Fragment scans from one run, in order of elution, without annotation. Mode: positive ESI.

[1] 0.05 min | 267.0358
ProductMz Rel. Int.
50.896    23
61.011    26
67.007    23
73.048    811
75.027    29
91.058    999
114.073   39
207.911   25
211.028   72
223.029   39
225.044   100
227.023   96
229.002   351
240.948   68
247.013   42
250.971   37
251.005   92
252.984   288
257.748   25
265.020   273
267.036   260

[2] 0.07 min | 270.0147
ProductMz Rel. Int.
58.925    531
160.167   664
240.213   569
267.999   999

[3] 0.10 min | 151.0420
ProductMz Rel. Int.
73.048    391
75.027    260
75.045    285
81.071    431
91.058    626
93.055    482
95.034    281
95.086    517
99.913    189
105.070   321
109.066   553
109.102   236
123.055   358
123.082   348
123.092   221
151.042   999

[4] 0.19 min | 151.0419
ProductMz Rel. Int.
73.047    264
75.044    190
81.070    150
86.948    117
91.058    368
93.037    126
93.055    347
95.034    161
95.086    397
105.070   206
109.065   316
109.101   157
118.009   126
123.055   145
151.042   999

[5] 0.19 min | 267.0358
ProductMz Rel. Int.
73.048    765
75.027    25
91.058    999
114.074   26
192.983   29
211.028   51
221.277   51
225.043   100
227.023   116
229.002   363
230.982   23
240.947   58
243.018   25
247.013   45
248.990   24
250.968   37
251.006   53
252.983   223
253.954   32
254.964   32
265.021   204
267.036   230

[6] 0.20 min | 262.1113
ProductMz Rel. Int.
57.898    29
73.048    410
79.986    32
91.058    549
114.075   28
116.053   38
124.061   30
221.085   212
239.095   999

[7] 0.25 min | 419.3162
ProductMz Rel. Int.
57.071    440
71.086    972
85.102    505
149.024   999
166.930   22
223.839   21
223.868   36

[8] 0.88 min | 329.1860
ProductMz Rel. Int.
172.095   479
180.081   999
329.186   686

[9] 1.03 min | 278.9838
ProductMz Rel. Int.
59.050    49
61.011    807
87.045    27
140.966   27
158.977   349
218.981   999
219.006   26
278.984   21

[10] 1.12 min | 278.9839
ProductMz Rel. Int.
61.011    802
87.045    27
140.967   39
158.977   327
218.981   999
220.148   21
220.171   24
278.983   22

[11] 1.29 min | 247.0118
ProductMz Rel. Int.
130.982   56
144.998   781
168.998   170
186.928   38
187.008   999
201.024   21
210.024   43
218.120   66
247.011   37

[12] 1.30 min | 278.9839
ProductMz Rel. Int.
59.050    41
61.011    834
140.966   23
158.977   389
200.968   20
218.955   28
218.981   999
219.005   31
220.160   49

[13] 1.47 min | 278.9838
ProductMz Rel. Int.
59.050    26
61.011    660
87.044    21
140.967   46
158.977   355
218.956   28
218.981   999
219.005   27
220.167   46
278.984   22

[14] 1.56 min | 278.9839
ProductMz Rel. Int.
58.971    21
59.050    28
60.037    24
61.011    783
140.966   55
158.977   378
218.944   32
218.981   999
219.005   29
220.173   71

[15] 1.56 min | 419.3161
ProductMz Rel. Int.
53.934    37
57.071    504
64.885    34
71.086    999
71.973    41
85.102    473
132.137   38
149.024   939
152.002   43
218.104   144
303.333   55
377.178   39

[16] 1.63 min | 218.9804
ProductMz Rel. Int.
61.011    999
75.935    61
121.102   60
158.977   459
176.970   69
203.143   167
218.981   528

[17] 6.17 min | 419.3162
ProductMz Rel. Int.
57.071    462
71.086    999
85.102    523
149.024   977
167.034   41
218.112   108
321.864   30
403.838   24

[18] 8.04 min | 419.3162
ProductMz Rel. Int.
57.071    471
71.086    996
85.102    538
149.024   999
167.034   25
218.110   88

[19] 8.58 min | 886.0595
ProductMz Rel. Int.
87.044    37
89.898    33
292.033   165
298.072   37
546.439   41
548.866   41
585.961   33
594.025   887
616.007   999
617.008   65
653.138   38
698.956   34

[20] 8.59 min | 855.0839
ProductMz Rel. Int.
83.026    51
366.144   53
387.064   57
391.893   54
586.040   113
603.040   73
618.028   394
855.083   999

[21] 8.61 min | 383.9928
ProductMz Rel. Int.
59.072    23
94.068    20
303.316   35
324.982   24
341.980   43
342.990   999
355.963   38
359.992   62
361.000   394
366.007   52
372.304   22
383.993   359

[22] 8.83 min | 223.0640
ProductMz Rel. Int.
57.524    149
73.048    173
82.305    129
209.011   167
217.510   999
223.064   291

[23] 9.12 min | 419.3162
ProductMz Rel. Int.
57.071    456
71.086    999
85.102    498
115.019   22
149.024   893
167.035   22
303.339   32

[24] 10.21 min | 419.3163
ProductMz Rel. Int.
57.071    453
71.086    999
85.102    490
149.024   924
303.313   24

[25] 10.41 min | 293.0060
ProductMz Rel. Int.
101.060   96
149.024   132
217.098   216
217.123   74
293.006   999

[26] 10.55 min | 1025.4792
ProductMz Rel. Int.
113.939   47
117.894   25
194.079   28
347.100   45
424.189   26
509.147   135
539.322   82
563.249   26
648.341   27
649.344   85
693.335   50
863.430   54
896.445   135
1025.481  999

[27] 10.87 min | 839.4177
ProductMz Rel. Int.
59.050    153
60.045    66
74.097    54
78.925    51
100.113   304
101.116   75
149.070   51
194.079   133
257.129   92
279.110   75
325.115   89
392.159   93
424.184   172
450.203   254
477.245   85
496.208   290
563.247   352
638.281   132
648.338   197
710.338   999
807.396   53
839.419   249

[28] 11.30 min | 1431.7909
ProductMz Rel. Int.
408.226   119
436.221   24
454.232   47
479.264   20
494.299   109
523.254   72
540.306   24
541.264   112
565.333   23
609.326   34
623.305   73
627.335   49
641.317   88
709.379   416
727.390   999

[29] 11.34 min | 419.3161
ProductMz Rel. Int.
57.071    439
71.086    999
85.102    474
107.049   32
149.024   907
167.034   24
222.136   35
283.061   68

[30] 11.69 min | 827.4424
ProductMz Rel. Int.
59.050    70
100.113   37
390.179   26
391.163   25
476.253   146
522.257   35
553.265   24
562.326   95
577.284   61
591.281   63
609.296   122
677.350   27
691.333   51
695.362   38
709.348   85
711.393   32
721.379   77
727.391   31
739.390   258
777.406   333
795.416   999
809.434   31

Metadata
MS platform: Q Exactive HF
Study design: Method validation of native metabolomics, where chymotrypsin is infused post-column to detect protein-small molecule binding. Runs include a cyanobacterial crude extract, blanks, QC and standards or purified compounds tested for binding.
Run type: standard
Material: PAINS compound standards
Project: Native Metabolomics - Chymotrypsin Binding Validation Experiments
